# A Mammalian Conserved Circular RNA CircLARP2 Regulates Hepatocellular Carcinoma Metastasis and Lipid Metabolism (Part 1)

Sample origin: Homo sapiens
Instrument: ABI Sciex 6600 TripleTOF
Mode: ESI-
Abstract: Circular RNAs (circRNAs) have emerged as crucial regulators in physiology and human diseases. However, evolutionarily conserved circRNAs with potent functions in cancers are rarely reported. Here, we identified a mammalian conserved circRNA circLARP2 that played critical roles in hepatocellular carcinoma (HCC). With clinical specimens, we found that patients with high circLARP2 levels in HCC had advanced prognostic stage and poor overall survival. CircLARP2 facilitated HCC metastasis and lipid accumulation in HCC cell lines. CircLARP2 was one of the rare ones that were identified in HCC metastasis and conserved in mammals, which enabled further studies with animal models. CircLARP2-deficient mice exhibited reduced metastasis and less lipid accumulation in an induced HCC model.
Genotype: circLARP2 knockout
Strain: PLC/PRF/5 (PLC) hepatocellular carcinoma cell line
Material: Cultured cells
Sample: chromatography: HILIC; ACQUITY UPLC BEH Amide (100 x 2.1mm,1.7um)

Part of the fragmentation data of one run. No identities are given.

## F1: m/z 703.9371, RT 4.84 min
strong (>30%): 156.991 214.049
medium (5-30%): 116.071 254.964 312.025 352.941 409.995
weak (<5%): 59.013 218.020 315.992

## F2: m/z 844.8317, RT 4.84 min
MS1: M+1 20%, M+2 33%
strong (>30%): 156.991 254.967 352.941 354.945 450.911 452.916
medium (5-30%): 158.990 214.051 256.967 548.895 550.889 588.824
weak (<5%): 353.940 490.843

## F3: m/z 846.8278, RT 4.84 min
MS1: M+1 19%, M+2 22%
strong (>30%): 156.989 352.941 354.942 450.914 452.916
medium (5-30%): 158.985 254.969 256.967 356.936 453.921 454.919 550.889 552.886 590.834

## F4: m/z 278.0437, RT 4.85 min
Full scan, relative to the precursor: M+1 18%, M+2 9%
strong (>30%): 119.054 163.043 180.069
medium (5-30%): 72.012 93.036 106.047 107.053 218.025
weak (<5%): 74.024 136.075

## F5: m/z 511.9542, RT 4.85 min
strong (>30%): 218.023
medium (5-30%): 116.072 316.002
weak (<5%): 219.028

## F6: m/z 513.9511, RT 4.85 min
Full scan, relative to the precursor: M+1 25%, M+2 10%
strong (>30%): 218.021
medium (5-30%): 220.023 316.005 318.001
weak (<5%): 116.072 219.028

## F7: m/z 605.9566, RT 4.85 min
strong (>30%): 116.071 214.047
medium (5-30%): 156.989
weak (<5%): 59.014 218.021 312.023

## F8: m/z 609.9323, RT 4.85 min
strong (>30%): 214.045 218.023 315.997
medium (5-30%): 116.071 156.993 413.972
weak (<5%): 216.048

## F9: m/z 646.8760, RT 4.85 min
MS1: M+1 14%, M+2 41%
strong (>30%): 156.991
medium (5-30%): 254.965 352.944
weak (<5%): 59.014

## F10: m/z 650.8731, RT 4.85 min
strong (>30%): 156.989
medium (5-30%): 158.990 254.963 352.947 354.945
weak (<5%): 59.014 256.968

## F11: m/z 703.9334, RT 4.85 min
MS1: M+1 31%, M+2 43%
strong (>30%): 156.991 214.047
medium (5-30%): 116.072 254.967 312.023 352.947 409.999
weak (<5%): 158.989

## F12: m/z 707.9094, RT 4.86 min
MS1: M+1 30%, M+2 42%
strong (>30%): 214.045 316.000 413.980
medium (5-30%): 156.989 216.050 218.025 312.021 409.996 511.957
weak (<5%): 116.071 158.983 316.999 411.993 414.970

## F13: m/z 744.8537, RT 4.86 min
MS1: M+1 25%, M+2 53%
strong (>30%): 156.991 254.967 352.944
medium (5-30%): 450.921
weak (<5%): 59.016

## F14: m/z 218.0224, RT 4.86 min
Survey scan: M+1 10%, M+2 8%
strong (>30%): 72.013 106.044 107.052
medium (5-30%): 77.039 119.055 134.066
weak (<5%): 105.036 118.079 133.049

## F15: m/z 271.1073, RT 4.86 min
strong (>30%): 116.071

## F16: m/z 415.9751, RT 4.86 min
strong (>30%): 116.071 218.021 220.021
medium (5-30%): 107.052
weak (<5%): 117.075 219.026

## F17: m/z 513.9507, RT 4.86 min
strong (>30%): 218.023
medium (5-30%): 116.072 214.055 220.019 316.000 317.993
weak (<5%): 156.993 216.044 219.028

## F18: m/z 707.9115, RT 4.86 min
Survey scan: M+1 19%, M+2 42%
strong (>30%): 218.023 316.000 413.975
medium (5-30%): 156.993 214.047 216.048 511.948 511.967
weak (<5%): 158.987 220.019 317.004 412.001 414.976

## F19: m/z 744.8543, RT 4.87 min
strong (>30%): 156.991 254.967 352.944
medium (5-30%): 450.921
weak (<5%): 59.014 316.005

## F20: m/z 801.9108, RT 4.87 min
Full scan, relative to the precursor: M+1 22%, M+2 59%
strong (>30%): 156.989 214.049 254.965 312.023 352.947 410.005
medium (5-30%): 116.071 450.927 507.981
weak (<5%): 353.940 411.004 605.975

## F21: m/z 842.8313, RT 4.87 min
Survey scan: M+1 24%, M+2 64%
strong (>30%): 156.991 352.941 450.918
medium (5-30%): 254.969 548.899
weak (<5%): 214.055 410.002

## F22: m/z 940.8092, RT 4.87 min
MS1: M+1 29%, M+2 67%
strong (>30%): 156.991 352.944 450.921 548.896
medium (5-30%): 254.963 646.878
weak (<5%): 451.930 744.842

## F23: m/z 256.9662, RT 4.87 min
strong (>30%): 59.014
weak (<5%): 61.019

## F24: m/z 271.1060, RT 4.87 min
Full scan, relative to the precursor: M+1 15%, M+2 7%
strong (>30%): 116.072
weak (<5%): 59.015

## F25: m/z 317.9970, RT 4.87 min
strong (>30%): 116.072 218.021 220.023
medium (5-30%): 72.007 106.040 107.046
weak (<5%): 72.014 108.047 109.054 135.065

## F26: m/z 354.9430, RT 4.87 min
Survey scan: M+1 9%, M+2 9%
strong (>30%): 59.014
medium (5-30%): 156.989
weak (<5%): 158.987

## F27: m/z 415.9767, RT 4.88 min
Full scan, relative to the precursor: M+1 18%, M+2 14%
strong (>30%): 180.065 218.025 220.019
medium (5-30%): 219.024
weak (<5%): 106.041 163.038

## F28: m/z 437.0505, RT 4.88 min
strong (>30%): 218.021
medium (5-30%): 59.012 141.018 156.989
weak (<5%): 107.049 219.022 220.019

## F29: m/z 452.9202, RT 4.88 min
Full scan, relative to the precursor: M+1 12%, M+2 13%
strong (>30%): 59.014 156.991
medium (5-30%): 158.990
weak (<5%): 218.025

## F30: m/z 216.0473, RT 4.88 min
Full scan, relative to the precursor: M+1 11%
strong (>30%): 116.071
medium (5-30%): 118.076
weak (<5%): 59.015 71.015 117.075
